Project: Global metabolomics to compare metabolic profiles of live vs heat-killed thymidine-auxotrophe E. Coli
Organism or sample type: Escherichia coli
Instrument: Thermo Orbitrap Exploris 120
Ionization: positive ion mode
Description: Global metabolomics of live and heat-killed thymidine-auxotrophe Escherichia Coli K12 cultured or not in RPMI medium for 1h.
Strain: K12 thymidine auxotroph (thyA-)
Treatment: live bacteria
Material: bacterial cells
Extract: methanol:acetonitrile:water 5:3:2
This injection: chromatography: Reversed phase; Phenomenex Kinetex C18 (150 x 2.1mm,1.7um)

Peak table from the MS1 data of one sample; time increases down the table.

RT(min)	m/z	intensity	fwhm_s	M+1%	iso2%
3.77	154.475	4.7e5	4	-	-
3.77	234.459	4.1e5	4	-	-
3.77	69.994	3.5e5	5	-	-
3.77	174.999	3.3e5	4	-	-
3.77	102.533	2.7e5	2	-	-
3.77	318.908	2.3e5	4	-	-
3.77	272.902	2.2e5	3	-	-
3.77	131.055	1.8e5	2	-	-
3.78	359.819	9.5e5	4	-	-
3.78	288.893	7.5e5	4	-	-
3.78	202.016	6.4e5	6	-	-
3.78	89.003	3.0e5	2	-	-
3.78	264.873	2.9e5	4	-	-
3.78	290.913	2.8e5	4	-	-
3.78	129.959	2.6e5	4	-	-
3.78	129.536	1.0e6	4	-	-
3.78	175.492	8.4e5	2	-	-
3.78	97.969	7.0e5	2	-	-
3.78	107.020	6.0e5	6	-	-
3.78	313.929	4.4e5	7	-	-
3.78	166.991	4.4e5	4	-	-
3.78	181.996	4.0e5	1	-	-
3.78	341.924	3.7e5	4	-	-
3.78	137.038	3.4e5	4	-	-
3.78	184.989	3.1e5	4	-	-
3.78	131.023	3.0e5	1	-	-
3.78	400.845	2.1e5	2	-	-
3.78	96.010	1.8e5	2	-	-
3.78	112.528	7.0e5	12	-	-
3.78	329.919	6.7e5	4	-	-
3.78	179.985	3.6e5	5	-	-
3.78	197.001	3.5e5	6	-	-
3.78	67.996	3.4e5	5	-	-
3.78	129.524	3.0e5	2	-	-
3.78	157.006	2.8e5	3	-	-
3.79	126.972	1.1e6	5	-	-
3.79	125.530	6.4e5	3	-	-
3.79	122.964	5.9e5	4	-	-
3.79	96.515	4.8e5	5	-	-
3.79	105.016	4.2e5	6	-	-
